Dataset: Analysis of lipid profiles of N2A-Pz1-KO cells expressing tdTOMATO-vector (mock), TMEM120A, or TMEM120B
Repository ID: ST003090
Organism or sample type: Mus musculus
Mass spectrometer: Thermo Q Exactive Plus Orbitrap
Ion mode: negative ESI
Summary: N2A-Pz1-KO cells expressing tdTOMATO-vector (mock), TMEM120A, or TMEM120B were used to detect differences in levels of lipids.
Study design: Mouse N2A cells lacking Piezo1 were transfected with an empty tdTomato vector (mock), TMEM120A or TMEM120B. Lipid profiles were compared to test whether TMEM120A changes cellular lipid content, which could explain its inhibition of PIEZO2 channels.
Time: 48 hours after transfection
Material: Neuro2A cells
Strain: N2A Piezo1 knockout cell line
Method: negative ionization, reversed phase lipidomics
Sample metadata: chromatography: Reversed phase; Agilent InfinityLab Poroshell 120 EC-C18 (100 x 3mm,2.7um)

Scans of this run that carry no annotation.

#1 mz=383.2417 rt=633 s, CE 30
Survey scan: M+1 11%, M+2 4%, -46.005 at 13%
#M/Z | RelativeIntensity
59.0137 | 21
97.0318 | 18
104.0209 | 9
105.0172 | 91
277.2177 | 100
278.2191 | 13
301.2175 | 62

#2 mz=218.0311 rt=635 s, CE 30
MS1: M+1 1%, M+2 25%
#M/Z | RelativeIntensity
59.0136 | 2
86.0103 | 1
87.0068 | 2
97.0285 | 2
97.0341 | 1
130.0172 | 1
158.0125 | 1
200.0206 | 2
218.0313 | 100

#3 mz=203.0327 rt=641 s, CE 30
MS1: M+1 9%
#M/Z | RelativeIntensity
59.0137 | 6
72.0502 | 4
121.0295 | 100
203.0353 | 5

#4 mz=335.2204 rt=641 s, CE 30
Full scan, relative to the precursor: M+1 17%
#M/Z | RelativeIntensity
59.0137 | 13
253.2174 | 100
335.2207 | 16

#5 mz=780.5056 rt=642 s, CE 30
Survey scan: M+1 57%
#M/Z | RelativeIntensity
59.0138 | 19
71.9410 | 16
71.9453 | 43
97.0310 | 23
208.0884 | 9
217.1445 | 100
281.2491 | 77
295.0399 | 9
523.8166 | 9
618.5269 | 10
706.4642 | 24

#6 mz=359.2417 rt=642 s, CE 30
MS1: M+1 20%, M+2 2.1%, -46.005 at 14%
#M/Z | RelativeIntensity
59.0137 | 12
69.0667 | 3
97.0314 | 15
104.0210 | 7
105.0172 | 100
195.1653 | 3
201.0360 | 4
253.2177 | 86
254.2202 | 9
259.8810 | 3
277.2171 | 50
302.2964 | 4

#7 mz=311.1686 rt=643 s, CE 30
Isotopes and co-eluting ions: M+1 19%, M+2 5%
#M/Z | RelativeIntensity
97.0292 | 3
183.0117 | 4
277.2175 | 9
311.1693 | 100

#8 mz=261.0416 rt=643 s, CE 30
#M/Z | RelativeIntensity
51.9708 | 3
97.0280 | 5
105.8658 | 3
121.0296 | 20
129.0210 | 32
130.0173 | 100
131.0135 | 35
217.0349 | 31
218.0318 | 12
243.0303 | 18
261.0418 | 49

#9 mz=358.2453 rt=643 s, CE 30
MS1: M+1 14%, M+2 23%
#M/Z | RelativeIntensity
74.9011 | 5
97.0268 | 13
97.0333 | 13
104.0209 | 100
253.2173 | 80

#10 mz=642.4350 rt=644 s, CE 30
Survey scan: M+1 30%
#M/Z | RelativeIntensity
59.0138 | 14
67.0748 | 8
76.9322 | 8
78.9589 | 37
97.0282 | 13
168.0433 | 38
213.8298 | 8
258.0090 | 8
479.3138 | 13
554.3970 | 10
568.3983 | 100

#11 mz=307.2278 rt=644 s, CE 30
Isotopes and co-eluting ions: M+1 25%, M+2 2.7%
#M/Z | RelativeIntensity
97.0317 | 1
97.0863 | 1
107.0901 | 1
175.0210 | 2
289.0318 | 2
290.3539 | 1
307.2280 | 100

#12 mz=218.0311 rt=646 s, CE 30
#M/Z | RelativeIntensity
52.9808 | 1
59.0137 | 2
78.0438 | 1
86.0103 | 2
87.0067 | 3
88.9184 | 1
97.0271 | 1
97.0327 | 1
103.9579 | 1
151.1197 | 1
158.0120 | 2
178.9580 | 1
200.0206 | 2
218.0313 | 100

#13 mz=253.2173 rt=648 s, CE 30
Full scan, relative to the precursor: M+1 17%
#M/Z | RelativeIntensity
253.2174 | 100

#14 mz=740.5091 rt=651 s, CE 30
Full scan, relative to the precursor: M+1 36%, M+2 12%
#M/Z | RelativeIntensity
51.9572 | 7
59.0138 | 15
97.0289 | 13
134.9695 | 7
175.0972 | 9
217.1447 | 100
304.0891 | 7
335.3000 | 9
404.1588 | 8
458.8012 | 7
527.7326 | 8
585.1802 | 8
622.0496 | 9
666.4704 | 33

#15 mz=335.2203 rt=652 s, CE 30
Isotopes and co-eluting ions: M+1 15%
#M/Z | RelativeIntensity
59.0138 | 11
253.2174 | 100
335.2206 | 16

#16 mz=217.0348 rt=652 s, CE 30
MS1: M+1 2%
#M/Z | RelativeIntensity
54.9085 | 1
59.0137 | 49
73.0008 | 3
86.0103 | 3
118.0690 | 2
121.0297 | 2
174.9926 | 19
183.8512 | 2
199.0253 | 2
217.0348 | 100

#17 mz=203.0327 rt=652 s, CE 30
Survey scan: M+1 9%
#M/Z | RelativeIntensity
59.0138 | 5
121.0296 | 100
203.0347 | 5

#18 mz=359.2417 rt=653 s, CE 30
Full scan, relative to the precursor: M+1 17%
#M/Z | RelativeIntensity
74.0339 | 2
79.8972 | 3
97.0300 | 13
104.0209 | 7
105.0172 | 97
115.0752 | 2
191.2234 | 3
253.2174 | 100
254.2208 | 9
277.2177 | 6

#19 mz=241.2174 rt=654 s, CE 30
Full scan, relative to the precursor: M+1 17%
#M/Z | RelativeIntensity
71.9493 | 1
241.2174 | 100

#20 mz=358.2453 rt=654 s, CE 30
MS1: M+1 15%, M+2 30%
#M/Z | RelativeIntensity
56.9650 | 5
60.0425 | 6
65.0453 | 7
81.9120 | 6
97.0285 | 10
104.0210 | 80
114.8710 | 6
253.2174 | 100
288.9802 | 7

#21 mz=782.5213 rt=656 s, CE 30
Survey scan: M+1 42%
#M/Z | RelativeIntensity
59.0138 | 16
69.9120 | 6
77.9742 | 7
97.0311 | 19
106.9778 | 7
135.1772 | 6
137.1366 | 6
173.9340 | 7
245.1758 | 100
255.2333 | 52
398.0058 | 9
430.3936 | 7
435.7409 | 8
592.1824 | 7
708.4810 | 26
750.4713 | 11

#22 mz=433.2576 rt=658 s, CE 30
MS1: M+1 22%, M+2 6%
#M/Z | RelativeIntensity
59.0138 | 39
69.9231 | 12
97.0274 | 26
97.0336 | 27
105.0173 | 43
191.8418 | 13
209.7521 | 12
283.2430 | 51
327.2317 | 100

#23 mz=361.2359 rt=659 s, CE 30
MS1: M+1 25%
#M/Z | RelativeIntensity
59.0137 | 12
279.2330 | 100
361.2358 | 15

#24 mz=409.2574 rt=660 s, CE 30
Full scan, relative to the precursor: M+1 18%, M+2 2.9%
#M/Z | RelativeIntensity
59.0138 | 10
97.0288 | 4
104.0210 | 4
105.0172 | 36
152.9964 | 2
259.2435 | 7
283.2437 | 11
303.2076 | 2
303.2330 | 100
303.2686 | 3
304.2355 | 9
327.2333 | 18

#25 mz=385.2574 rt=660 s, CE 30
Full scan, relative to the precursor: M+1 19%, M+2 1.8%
#M/Z | RelativeIntensity
59.0109 | 2
59.0137 | 15
97.0299 | 4
104.0208 | 10
105.0172 | 88
259.2432 | 9
279.2329 | 91
280.2368 | 11
303.1964 | 2
303.2330 | 100
303.2682 | 3

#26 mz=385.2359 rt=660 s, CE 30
#M/Z | RelativeIntensity
59.0137 | 14
104.0208 | 6
105.0173 | 81
121.0292 | 2
259.2435 | 10
279.2331 | 95
280.2366 | 9
303.1967 | 2
303.2331 | 100
385.2366 | 15

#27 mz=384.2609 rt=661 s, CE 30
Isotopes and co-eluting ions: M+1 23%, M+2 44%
#M/Z | RelativeIntensity
97.0296 | 5
103.0247 | 3
104.0209 | 83
279.2329 | 100

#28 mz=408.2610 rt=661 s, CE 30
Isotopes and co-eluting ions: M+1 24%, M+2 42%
#M/Z | RelativeIntensity
97.0314 | 4
104.0210 | 40
111.8642 | 2
135.1122 | 2
205.1963 | 2
259.2436 | 10
268.8981 | 2
303.2331 | 100
316.2321 | 2

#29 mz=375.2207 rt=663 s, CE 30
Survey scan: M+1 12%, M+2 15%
#M/Z | RelativeIntensity
59.0138 | 3
269.2483 | 3
279.2330 | 100

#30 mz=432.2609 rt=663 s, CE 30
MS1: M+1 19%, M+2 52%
#M/Z | RelativeIntensity
59.0137 | 43
97.0309 | 26
103.0249 | 17
104.0209 | 50
163.0612 | 23
283.2434 | 42
303.2042 | 16
327.2332 | 100

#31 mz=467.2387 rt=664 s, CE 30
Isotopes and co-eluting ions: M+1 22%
#M/Z | RelativeIntensity
54.9962 | 7
59.0138 | 43
71.0810 | 7
78.9592 | 31
79.0781 | 8
97.0292 | 17
140.0119 | 24
141.0168 | 27
180.1507 | 7
259.2433 | 8
303.2329 | 100
385.2359 | 57
389.8758 | 9
406.2832 | 14
453.8068 | 9

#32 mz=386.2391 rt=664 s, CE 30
#M/Z | RelativeIntensity
59.0137 | 41
88.1080 | 3
97.0295 | 5
98.0199 | 3
104.0211 | 5
105.0173 | 94
106.0164 | 4
106.0258 | 4
116.9496 | 4
130.8824 | 3
140.1490 | 3
205.2318 | 4
260.2459 | 7
280.2365 | 100
281.2406 | 4
303.2336 | 6
304.2364 | 83
386.2401 | 17

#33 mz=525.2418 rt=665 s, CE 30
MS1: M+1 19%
#M/Z | RelativeIntensity
59.0137 | 30
97.0285 | 11
141.0173 | 34
194.0662 | 5
279.2331 | 100
361.2369 | 58
488.4428 | 6

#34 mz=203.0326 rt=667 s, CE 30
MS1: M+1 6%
#M/Z | RelativeIntensity
59.0137 | 4
121.0296 | 100
203.0353 | 4

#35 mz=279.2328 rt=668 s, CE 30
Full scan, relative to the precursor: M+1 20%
#M/Z | RelativeIntensity
261.2232 | 1
279.2330 | 100

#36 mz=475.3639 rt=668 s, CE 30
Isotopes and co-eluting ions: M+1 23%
#M/Z | RelativeIntensity
59.0137 | 100
72.1712 | 8
72.1755 | 8
75.7575 | 3
97.0326 | 4
111.3545 | 2
132.7521 | 3
191.6196 | 3
292.5630 | 3

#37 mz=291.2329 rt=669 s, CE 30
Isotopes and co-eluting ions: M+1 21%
#M/Z | RelativeIntensity
59.0137 | 11
71.0943 | 2
93.9374 | 2
97.0284 | 3
127.0013 | 11
141.0168 | 5
170.8656 | 3
291.2329 | 100

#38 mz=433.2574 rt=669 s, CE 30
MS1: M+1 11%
#M/Z | RelativeIntensity
57.0403 | 34
59.0139 | 100
91.0664 | 28
97.0311 | 74
105.0173 | 93
130.1168 | 29
251.1915 | 30
279.2322 | 46
283.2433 | 65
327.2327 | 77

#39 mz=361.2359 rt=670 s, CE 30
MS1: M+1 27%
#M/Z | RelativeIntensity
59.0137 | 11
279.2330 | 100
361.2358 | 16

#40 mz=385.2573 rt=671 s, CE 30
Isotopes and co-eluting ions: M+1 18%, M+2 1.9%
#M/Z | RelativeIntensity
59.0138 | 10
97.0308 | 3
104.0210 | 9
105.0173 | 77
259.2430 | 3
279.2330 | 100
280.2363 | 10
303.2330 | 65

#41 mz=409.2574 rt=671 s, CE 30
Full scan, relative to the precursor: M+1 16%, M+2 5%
#M/Z | RelativeIntensity
59.0137 | 9
97.0311 | 8
104.0210 | 3
105.0172 | 39
144.8679 | 2
152.9954 | 5
180.8360 | 2
259.2434 | 7
283.2436 | 6
303.2064 | 3
303.2330 | 100
304.2368 | 10
327.2324 | 7

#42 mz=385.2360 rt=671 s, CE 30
#M/Z | RelativeIntensity
59.0138 | 10
104.0211 | 9
105.0173 | 81
259.2437 | 5
279.2331 | 100
280.2363 | 10
303.2331 | 64
385.2350 | 10

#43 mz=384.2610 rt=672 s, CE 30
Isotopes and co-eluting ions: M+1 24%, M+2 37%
#M/Z | RelativeIntensity
59.0139 | 3
84.9890 | 2
97.0299 | 9
103.0247 | 3
104.0209 | 84
118.9082 | 3
118.9163 | 3
132.0752 | 3
279.2330 | 100
280.2374 | 3
371.9380 | 3

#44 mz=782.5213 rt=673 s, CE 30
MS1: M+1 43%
#M/Z | RelativeIntensity
59.0139 | 10
97.0295 | 7
99.1210 | 5
102.0032 | 5
190.9719 | 5
217.1245 | 7
217.1446 | 100
236.8683 | 5
245.1757 | 19
255.2338 | 8
283.2650 | 39
339.0561 | 5
638.5908 | 5
708.4807 | 29

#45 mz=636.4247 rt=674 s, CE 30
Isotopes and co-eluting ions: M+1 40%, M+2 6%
#M/Z | RelativeIntensity
54.0249 | 4
59.0136 | 10
60.9457 | 4
73.9657 | 4
97.0276 | 9
97.0330 | 8
224.0701 | 8
242.0796 | 5
337.3112 | 100
440.5370 | 5
562.3908 | 19

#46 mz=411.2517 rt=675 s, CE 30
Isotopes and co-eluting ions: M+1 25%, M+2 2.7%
#M/Z | RelativeIntensity
59.0139 | 16
97.0311 | 4
102.1224 | 2
121.0299 | 3
164.9855 | 3
279.2314 | 4
285.2578 | 8
329.2487 | 100
411.2526 | 14

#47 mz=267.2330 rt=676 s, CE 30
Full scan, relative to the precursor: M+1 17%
#M/Z | RelativeIntensity
72.6359 | 1
267.2330 | 100

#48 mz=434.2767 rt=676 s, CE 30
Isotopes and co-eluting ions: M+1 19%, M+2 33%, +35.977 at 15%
#M/Z | RelativeIntensity
61.9883 | 38
97.0326 | 27
104.0212 | 99
200.9542 | 17
329.2477 | 100
336.2013 | 17
359.6768 | 18

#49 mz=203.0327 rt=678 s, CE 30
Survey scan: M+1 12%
#M/Z | RelativeIntensity
59.0137 | 4
121.0296 | 100
203.0346 | 3

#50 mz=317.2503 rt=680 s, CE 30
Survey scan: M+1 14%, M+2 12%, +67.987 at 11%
#M/Z | RelativeIntensity
255.2332 | 100
256.2364 | 4

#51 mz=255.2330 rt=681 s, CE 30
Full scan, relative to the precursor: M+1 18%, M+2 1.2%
#M/Z | RelativeIntensity
71.9405 | 1
255.2331 | 100

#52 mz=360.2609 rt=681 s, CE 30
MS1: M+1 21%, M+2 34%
#M/Z | RelativeIntensity
97.0308 | 4
103.0248 | 2
104.0210 | 100
255.2060 | 3
255.2331 | 70

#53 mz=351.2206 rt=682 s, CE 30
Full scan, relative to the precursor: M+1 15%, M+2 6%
#M/Z | RelativeIntensity
255.2331 | 100

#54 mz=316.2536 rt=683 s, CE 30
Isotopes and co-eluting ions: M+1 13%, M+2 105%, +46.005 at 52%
#M/Z | RelativeIntensity
255.2332 | 100
256.2364 | 14

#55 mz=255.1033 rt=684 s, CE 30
#M/Z | RelativeIntensity
255.1782 | 1
255.2331 | 100
255.2891 | 1

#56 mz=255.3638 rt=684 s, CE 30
#M/Z | RelativeIntensity
255.1772 | 1
255.1888 | 1
255.2332 | 100
255.2884 | 1

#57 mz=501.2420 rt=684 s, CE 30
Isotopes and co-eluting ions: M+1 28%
#M/Z | RelativeIntensity
59.0137 | 35
97.0269 | 5
97.0334 | 6
141.0170 | 52
255.2331 | 100
337.2363 | 76
337.2776 | 3
454.1203 | 3

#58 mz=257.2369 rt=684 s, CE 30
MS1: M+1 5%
#M/Z | RelativeIntensity
257.2394 | 100
257.2957 | 1

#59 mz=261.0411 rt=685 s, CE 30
#M/Z | RelativeIntensity
97.0277 | 10
97.0344 | 5
118.0627 | 2
129.0208 | 26
130.0172 | 100
131.0135 | 31
178.9986 | 3
201.0878 | 3
217.0345 | 26
218.0309 | 11
243.0317 | 14
261.0418 | 46

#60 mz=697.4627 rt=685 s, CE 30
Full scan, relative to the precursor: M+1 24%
#M/Z | RelativeIntensity
56.9023 | 2
59.0137 | 12
97.0287 | 8
141.0168 | 8
255.2059 | 5
255.2331 | 100
255.2542 | 2
270.2920 | 3
337.2362 | 57
445.8653 | 2
482.9536 | 2
533.4558 | 15
540.7551 | 3

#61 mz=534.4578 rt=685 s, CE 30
#M/Z | RelativeIntensity
78.9591 | 3
140.0120 | 2
196.0382 | 8
214.0483 | 2
255.2331 | 16
256.2364 | 19
337.3114 | 100
534.4582 | 7

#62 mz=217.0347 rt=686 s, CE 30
#M/Z | RelativeIntensity
59.0137 | 22
73.0290 | 1
86.0103 | 3
87.0066 | 1
97.0318 | 4
111.0820 | 1
120.8451 | 1
174.9926 | 7
199.0247 | 2
217.0348 | 100

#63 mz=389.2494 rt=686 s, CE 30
#M/Z | RelativeIntensity
59.0138 | 7
97.0259 | 2
97.0315 | 3
132.0130 | 13
133.0093 | 100
255.2062 | 3
255.2332 | 100
256.2365 | 12
283.2650 | 6
307.2567 | 3
345.2810 | 7

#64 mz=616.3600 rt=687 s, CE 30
#M/Z | RelativeIntensity
59.0138 | 9
97.0317 | 35
196.0378 | 9
201.7775 | 10
201.7950 | 7
255.2331 | 55
256.2362 | 49
281.9435 | 6
337.2374 | 15
337.3113 | 100
338.2400 | 23
534.3577 | 22
534.4485 | 13
573.0447 | 7

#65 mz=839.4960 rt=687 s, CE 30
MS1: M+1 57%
#M/Z | RelativeIntensity
78.9592 | 29
81.0346 | 9
83.0503 | 100
96.9699 | 9
97.0282 | 12
110.9853 | 9
152.9964 | 28
223.0008 | 14
232.1361 | 10
241.0126 | 53
283.2641 | 74
318.2562 | 8
352.8953 | 8
439.1071 | 9
679.7397 | 8
727.6890 | 8
839.4963 | 76

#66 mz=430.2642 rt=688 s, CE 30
#M/Z | RelativeIntensity
59.0137 | 16
60.0397 | 5
97.0323 | 15
97.8970 | 6
139.8261 | 5
166.0419 | 5
171.9756 | 5
173.0272 | 8
174.0243 | 100
255.2329 | 14
353.0062 | 5

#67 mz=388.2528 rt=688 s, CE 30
#M/Z | RelativeIntensity
59.0138 | 5
97.0271 | 5
114.9175 | 3
131.0163 | 6
132.0129 | 100
194.9970 | 3
236.7442 | 3
249.9591 | 3
255.2332 | 98
256.2365 | 5
283.2644 | 7
306.2521 | 31
388.2564 | 10

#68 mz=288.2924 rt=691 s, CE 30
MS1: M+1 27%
#M/Z | RelativeIntensity
59.0137 | 7
203.9726 | 1
227.9736 | 1
288.2927 | 100

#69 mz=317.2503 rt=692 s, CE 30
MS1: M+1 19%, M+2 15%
#M/Z | RelativeIntensity
255.2332 | 100
256.2365 | 4

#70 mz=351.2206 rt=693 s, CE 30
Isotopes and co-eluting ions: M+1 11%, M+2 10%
#M/Z | RelativeIntensity
71.9303 | 3
255.2331 | 100

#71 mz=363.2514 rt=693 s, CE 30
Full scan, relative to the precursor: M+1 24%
#M/Z | RelativeIntensity
59.0137 | 11
281.2487 | 100
363.2516 | 18

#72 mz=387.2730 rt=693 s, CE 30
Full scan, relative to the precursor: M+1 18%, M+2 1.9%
#M/Z | RelativeIntensity
59.0137 | 8
104.0210 | 9
105.0173 | 96
141.0170 | 3
255.2330 | 3
281.2487 | 100
282.2517 | 9
305.2487 | 66

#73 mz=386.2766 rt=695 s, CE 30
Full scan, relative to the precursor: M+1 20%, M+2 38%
#M/Z | RelativeIntensity
71.8755 | 5
71.8798 | 3
97.0330 | 2
104.0210 | 100
255.2332 | 2
281.2486 | 99
282.2533 | 3

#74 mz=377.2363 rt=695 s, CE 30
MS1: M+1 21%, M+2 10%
#M/Z | RelativeIntensity
281.2486 | 100
